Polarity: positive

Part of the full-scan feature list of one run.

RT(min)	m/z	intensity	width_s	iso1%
9.61	102.507	2.1e1	85	-
9.61	109.968	2.0e1	32	-
9.61	183.920	1.1e1	12	-
9.61	100.410	1.1e1	8	-
9.61	101.101	7.1e0	9	-
9.62	153.960	1.9e1	24	-
9.62	244.887	1.3e1	4	-
9.62	124.963	1.2e1	12	-
9.62	110.951	8.1e0	5	-
9.62	395.796	6.1e0	8	-
9.64	297.077	1.7e1	11	-
9.64	189.928	1.2e1	12	-
9.68	306.885	1.8e1	9	-
9.68	293.882	1.6e1	10	-
9.68	100.454	1.0e1	11	-
9.69	118.962	1.2e1	12	-
9.69	211.429	9.1e0	10	-
9.71	128.034	8.1e0	14	-
9.71	135.931	7.1e0	7	-
9.73	269.869	5.9e0	7	-
9.73	146.950	5.1e0	8	-
9.74	258.843	6.3e0	10	-
9.76	124.960	1.9e1	29	-
9.76	179.066	8.1e0	11	-
9.76	100.852	5.9e0	8	-
9.78	130.965	2.2e1	7	-
9.78	223.986	1.3e1	23	-
9.78	109.513	1.0e1	11	-
9.79	100.958	2.5e1	36	-
9.79	181.927	2.0e1	9	-
9.79	102.007	1.4e1	11	-
9.79	105.961	8.1e0	14	-
9.81	245.878	2.2e1	14	-
9.81	258.883	1.9e1	6	-
9.81	308.882	1.1e1	9	-
9.83	111.969	1.5e1	18	-
9.83	102.090	1.0e1	8	-
9.85	281.050	1.2e1	8	-
9.85	151.980	8.7e0	9	-
9.85	100.436	8.1e0	14	-
9.85	101.310	8.0e0	8	-
9.85	195.917	5.1e0	7	-
9.86	111.519	2.4e1	35	-
9.86	110.014	6.1e0	5	-
9.88	156.964	9.6e0	7	-
9.88	257.853	6.1e0	11	-
9.90	209.188	1.5e1	13	-
9.90	106.908	9.5e0	32	-
9.90	108.905	8.1e0	12	-
9.91	267.903	1.2e1	12	-
9.91	146.963	1.1e1	7	-
9.91	121.953	6.1e0	6	-
9.93	244.885	1.5e1	6	-
9.93	118.963	1.0e1	10	-
9.93	100.888	8.1e0	12	-
9.93	131.973	5.1e0	9	-
9.95	391.276	1.4e1	8	-
9.95	183.920	1.0e1	7	-
9.95	100.680	7.1e0	6	-
9.98	184.926	2.4e1	22	-
9.98	156.992	1.6e1	12	-
9.98	151.984	4.1e0	8	-
10.00	252.856	1.3e1	8	-
10.00	223.065	9.1e0	7	-
10.02	147.938	1.6e1	5	-
10.02	133.932	1.0e1	15	-
10.02	102.946	9.1e0	5	-
10.03	297.078	2.1e1	4	-
10.03	183.925	1.4e1	8	-
10.03	101.097	1.2e1	6	-
10.05	128.951	2.4e1	11	-
10.05	124.960	1.6e1	4	-
10.05	260.883	1.4e1	9	-
10.05	113.015	1.3e1	6	-
10.07	178.987	1.6e1	7	-
10.08	189.927	1.6e1	21	-
10.08	303.882	1.3e1	8	-
10.10	130.968	1.8e1	8	-
10.10	272.886	1.1e1	13	-
10.10	100.334	9.5e0	7	-
10.10	100.227	4.1e0	7	-
10.12	155.002	1.8e1	13	-
10.12	119.957	1.3e1	21	-
10.12	187.974	8.1e0	13	-
10.12	202.427	6.7e0	8	-
10.12	101.412	4.1e0	7	-
10.13	116.964	2.2e1	10	-
10.13	161.967	9.1e0	9	-
10.13	359.778	7.1e0	9	-
10.15	110.977	1.3e1	13	-
10.15	298.858	9.1e0	9	-
10.15	102.131	6.1e0	11	-
10.17	178.994	1.6e1	7	-
10.17	267.889	1.5e1	6	-
10.19	223.987	1.3e1	6	-
10.19	391.286	1.2e1	6	-
10.19	128.035	1.0e1	9	-
10.19	161.970	8.1e0	7	-
10.19	108.908	6.1e0	10	-
10.20	191.181	1.7e1	6	-
10.20	313.899	1.2e1	10	-
10.20	149.022	1.0e1	11	-
10.22	156.985	2.1e1	7	-
10.24	252.857	1.0e1	8	-
10.24	199.177	6.1e0	6	-
10.25	185.924	2.1e1	36	-
10.25	158.000	1.5e1	8	-
10.25	126.965	1.5e1	27	-
10.25	213.893	8.1e0	8	-
10.27	111.521	1.7e1	7	-
10.27	191.178	1.4e1	8	-
10.27	117.933	1.3e1	9	-
10.27	153.129	1.2e1	36	-
10.27	303.877	1.2e1	5	-
10.29	153.962	1.6e1	11	-
10.29	101.067	1.5e1	10	-
10.29	128.032	7.9e0	21	-
10.30	253.216	1.7e1	13	-
10.32	155.005	1.8e1	10	-
10.32	291.890	1.8e1	14	-
10.32	284.911	1.3e1	5	-
10.34	135.970	2.4e1	10	-
10.34	116.964	1.3e1	9	-
10.34	111.968	1.1e1	18	-
10.36	181.925	1.7e1	15	-
10.36	100.172	7.1e0	8	-
10.36	188.982	6.1e0	15	-
10.37	103.960	1.4e1	12	-
10.37	253.858	6.1e0	7	-
10.39	159.967	1.8e1	13	-
10.39	391.278	1.2e1	26	-
10.39	153.956	1.2e1	9	-
10.42	189.924	1.8e1	5	-
10.42	110.974	1.5e1	8	-
10.44	236.933	7.1e0	8	-
10.46	130.968	1.9e1	16	-
10.46	291.883	1.8e1	13	-
10.46	295.882	1.1e1	6	-
10.46	248.872	8.1e0	8	-
10.46	108.902	7.8e0	11	-
10.46	101.097	7.1e0	6	-
10.47	303.881	1.1e1	14	-
10.47	149.022	8.6e0	6	-
10.47	202.429	6.1e0	11	-
10.49	135.967	1.6e1	8	-
10.49	101.069	1.6e1	9	-
10.49	257.846	8.1e0	14	-
10.49	106.906	6.1e0	9	-
10.51	142.990	2.5e1	19	-
10.51	178.991	1.8e1	16	-
10.53	245.882	2.4e1	7	-
10.53	267.893	1.7e1	7	-
10.54	158.007	1.2e1	11	-
10.56	155.970	9.0e0	12	-
10.56	108.908	7.1e0	15	-
10.58	102.006	8.1e0	6	-
10.58	274.866	7.1e0	10	-
10.59	124.958	1.7e1	25	-
10.59	101.100	8.3e0	9	-
10.61	119.958	2.3e1	4	-
10.61	244.885	1.6e1	14	-
10.63	184.925	2.1e1	18	-
10.63	155.002	1.9e1	23	-
10.63	246.874	1.0e1	9	-
10.63	133.931	6.4e0	15	-
10.64	153.956	1.8e1	7	-
10.64	178.991	1.6e1	18	-
10.64	113.014	1.5e1	9	-
10.64	108.963	1.5e1	14	-
10.64	272.884	1.4e1	10	-
10.64	284.912	1.3e1	16	-
10.64	110.017	9.1e0	8	-
10.64	391.801	6.1e0	8	-
10.66	185.985	2.0e1	59	-
10.66	223.988	1.1e1	9	-
10.66	179.068	6.1e0	9	-
10.68	100.324	7.8e0	11	-
10.68	389.816	7.1e0	5	-
10.70	142.993	2.1e1	8	-
10.70	239.889	9.9e0	17	-
10.70	281.253	7.1e0	10	-
10.71	156.988	2.0e1	5	-
10.71	110.955	7.4e0	8	-
10.71	170.095	7.1e0	10	-
10.73	181.929	1.6e1	8	-
10.73	302.868	1.0e1	8	-
10.75	153.962	1.8e1	20	-
10.76	111.519	2.4e1	6	-
10.76	258.887	1.3e1	7	-
10.76	174.955	8.1e0	15	-
10.78	181.926	2.2e1	30	-
10.78	281.053	1.8e1	10	-
10.78	171.150	7.1e0	6	-
10.78	177.056	5.1e0	10	-
10.80	293.885	1.2e1	17	-
10.81	135.972	2.3e1	12	-
10.81	130.968	1.8e1	8	-
10.81	102.510	1.5e1	5	-
10.81	183.925	1.3e1	41	-
10.81	131.971	8.1e0	7	-
